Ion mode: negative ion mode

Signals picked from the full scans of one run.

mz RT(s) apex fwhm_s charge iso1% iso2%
345.028 382 3.5e5 44 - - -
261.043 382 3.0e5 7 - - -
380.052 382 2.9e5 36 - - -
406.044 382 1.8e5 38 1 30 -
129.058 382 1.7e5 17 - - -
174.099 382 1.5e5 43 - - -
291.053 382 1.2e5 15 - - -
305.033 382 1.0e5 44 - - -
86.025 382 9.3e4 47 - - -
171.139 382 9.2e4 97 - - -
223.035 382 8.4e4 4 - - -
453.051 382 6.9e4 33 - - -
260.046 382 6.7e4 6 - - -
87.045 382 6.3e4 19 - - -
280.984 382 5.8e4 45 - - -
131.091 382 5.8e4 6 - - -
234.043 382 4.5e4 12 - - -
423.040 383 1.2e5 70 1 22 -
479.069 383 9.6e4 39 - - -
422.047 383 5.0e4 15 - - -
409.065 383 8.7e4 14 - - -
150.049 383 6.5e4 29 - - -
564.961 383 4.9e4 28 - - -
129.015 385 1.3e5 14 - - -
220.047 386 6.9e4 6 - - -
113.024 386 5.3e4 6 - - -
331.029 386 4.8e4 27 - - -
367.053 388 4.0e5 4 1 11 -
72.993 388 3.9e5 18 - - -
426.070 388 2.6e5 39 1 16 -
191.012 388 2.6e5 18 - - -
191.013 388 1.8e5 8 - - -
129.015 388 1.8e5 6 - - -
599.021 388 1.8e5 6 - - -
375.039 388 1.5e5 4 - - -
128.981 388 1.3e5 6 - - -
147.947 388 1.0e5 68 - - -
443.069 388 9.8e4 8 - - -
163.018 388 8.8e4 12 - - -
347.044 388 8.1e4 5 - - -
411.048 388 7.1e4 18 - - -
361.023 388 6.6e4 41 - - -
397.044 388 6.2e4 41 - - -
379.016 388 6.1e4 5 - - -
320.063 388 5.3e4 5 - - -
125.900 388 5.1e4 6 - - -
346.031 388 5.0e4 17 - - -
312.008 388 4.7e4 6 - - -
385.063 388 4.6e4 5 - - -
75.009 389 6.8e5 23 - - -
465.051 389 9.3e4 27 - - -
397.009 389 8.8e4 28 - - -
101.061 389 8.7e4 9 - - -
141.031 389 6.4e4 6 - - -
266.999 391 5.3e4 45 - - -
128.982 392 1.0e5 5 - - -
150.042 392 7.2e4 14 - - -
233.042 392 5.8e4 5 - - -
211.035 392 5.3e4 26 - - -
130.051 392 4.6e4 15 - - -
509.079 393 6.0e4 38 - - -
191.029 394 1.8e5 12 - - -
173.017 394 7.7e4 6 - - -
163.032 394 7.3e4 14 - - -
159.015 394 6.7e4 42 - - -
381.068 394 5.0e4 34 - - -
372.972 395 1.0e5 53 - - -
115.077 395 9.3e4 94 - - -
411.047 395 7.3e4 8 - - -
439.054 395 6.8e4 30 - - -
131.035 395 5.4e4 15 - - -
134.048 395 5.0e4 11 - - -
206.067 397 5.3e4 8 - - -
380.065 398 4.0e5 42 - - -
362.054 398 3.2e5 94 - - -
351.038 398 1.6e5 31 1 6 -
190.950 398 1.1e5 12 - - -
361.058 398 1.1e5 75 - - -
609.077 398 6.4e4 35 - - -
369.014 398 6.3e4 9 - - -
125.900 398 6.2e4 11 - - -
173.001 398 5.9e4 8 - - -
143.072 398 5.4e4 6 - - -
332.032 398 4.6e4 5 - - -
417.060 398 4.5e4 15 - - -
424.054 400 6.3e4 21 - - -
258.062 400 6.1e4 15 - - -
274.057 400 6.1e4 11 - - -
172.958 400 5.3e4 11 - - -
162.970 400 5.1e4 21 - - -
129.015 401 1.2e5 12 - - -
391.054 401 1.1e5 26 - - -
179.057 401 1.1e5 87 - - -
169.099 401 5.8e4 32 - - -
122.025 401 4.7e4 8 - - -
109.041 401 4.6e4 11 - - -
72.993 403 4.2e5 6 - - -
191.029 403 1.4e5 12 - - -
163.019 403 6.2e4 6 - - -
621.077 403 5.4e4 33 - - -
151.040 403 5.1e4 15 - - -
154.088 403 4.9e4 14 - - -
334.047 404 4.0e5 36 - - -
382.052 404 1.3e5 36 - - -
129.025 404 1.1e5 17 - - -
191.027 404 1.1e5 6 - - -
129.023 404 9.4e4 9 - - -
306.052 404 8.3e4 30 - - -
391.054 404 7.5e4 12 - - -
409.066 404 6.8e4 21 - - -
332.063 404 5.6e4 3 - - -
777.103 406 1.4e5 48 1 26 -
129.058 406 8.5e4 29 - - -
776.105 406 7.3e4 41 - - -
152.981 406 4.9e4 15 - - -
591.064 407 1.2e5 46 - - -
809.128 407 9.6e4 41 - - -
83.014 409 4.9e5 9 - - -
334.059 409 1.5e5 26 1 16 -
129.015 409 1.1e5 14 - - -
94.030 409 4.5e4 14 - - -
599.021 410 7.9e4 4 - - -
425.087 410 4.8e4 6 - - -
307.048 410 3.4e5 39 1 13 -
317.033 410 1.0e5 47 - - -
379.070 410 1.0e5 33 - - -
128.981 410 9.2e4 9 - - -
352.070 410 8.3e4 15 - - -
162.970 410 5.6e4 21 - - -
88.012 410 5.4e4 9 - - -
134.046 412 2.1e5 18 - - -
155.002 412 1.8e5 97 - - -
209.067 412 7.2e4 45 - - -
173.001 412 5.8e4 8 - - -
96.009 412 4.6e4 30 - - -
306.064 413 2.4e5 17 - - -
272.022 413 5.1e4 4 - - -
85.004 413 5.0e4 18 - - -
165.029 415 1.5e5 94 - - -
191.029 415 1.3e5 21 - - -
191.027 415 8.6e4 12 - - -
255.019 415 8.0e4 11 1 29 -
220.047 415 5.8e4 11 - - -
377.035 416 5.5e4 12 - - -
129.092 416 5.2e4 32 - - -
390.073 419 1.3e5 24 - - -
163.080 419 5.2e4 57 - - -
203.024 421 6.8e4 21 - - -
623.092 421 6.7e4 38 - - -
101.061 421 6.0e4 36 - - -
121.082 421 4.6e4 20 - - -
141.017 422 1.6e5 32 - - -
373.063 422 1.6e5 18 1 12 -
343.053 422 1.3e5 18 - - -
325.042 422 1.0e5 33 - - -
392.074 422 6.2e4 17 - - -
292.031 424 3.2e5 20 - - -
309.047 424 3.2e5 36 - - -
100.004 424 6.4e5 32 - - -
163.018 424 9.0e4 13 - - -
255.000 424 6.6e4 19 - - -
459.057 424 6.2e4 32 1 43 -
163.032 425 7.6e4 15 - - -
217.083 425 6.3e4 12 - - -
142.051 425 5.0e4 10 - - -
307.068 427 2.2e5 13 1 15 -
354.069 427 1.0e5 22 - - -
327.058 427 9.1e4 30 - - -
669.097 427 8.3e4 15 1 29 -
163.019 427 6.4e4 9 - - -
687.109 427 5.6e4 12 - - -
551.106 427 5.2e4 15 1 37 -
201.026 428 6.0e5 28 - - -
100.004 428 5.8e5 10 - - -
302.052 428 1.5e5 9 - - -
837.125 428 7.8e4 7 - - -
162.971 428 5.4e4 6 - - -
174.993 428 4.8e4 13 - - -
134.049 430 2.9e5 9 - - -
855.136 430 2.7e5 12 1 36 -
338.074 430 2.5e5 7 1 13 -
320.063 430 2.3e5 9 - - -
305.069 430 1.7e5 12 - - -
854.140 430 1.4e5 10 - - -
933.166 430 1.2e5 9 - - -
256.094 430 6.7e4 9 - - -
335.080 430 5.9e4 13 - - -
499.094 430 5.8e4 13 - - -
318.065 430 5.1e4 7 - - -
336.058 430 5.1e4 4 - - -
518.083 431 5.3e4 12 - - -
269.078 431 4.6e4 10 - - -
247.046 431 4.6e5 8 1 11 -
217.036 431 3.1e5 13 - - -
231.051 431 2.0e5 13 - - -
379.059 431 2.0e5 10 - - -
813.172 431 8.7e4 7 - - -
382.053 431 8.4e4 10 - - -
260.041 431 7.7e4 6 - - -
290.089 431 7.6e4 7 - - -
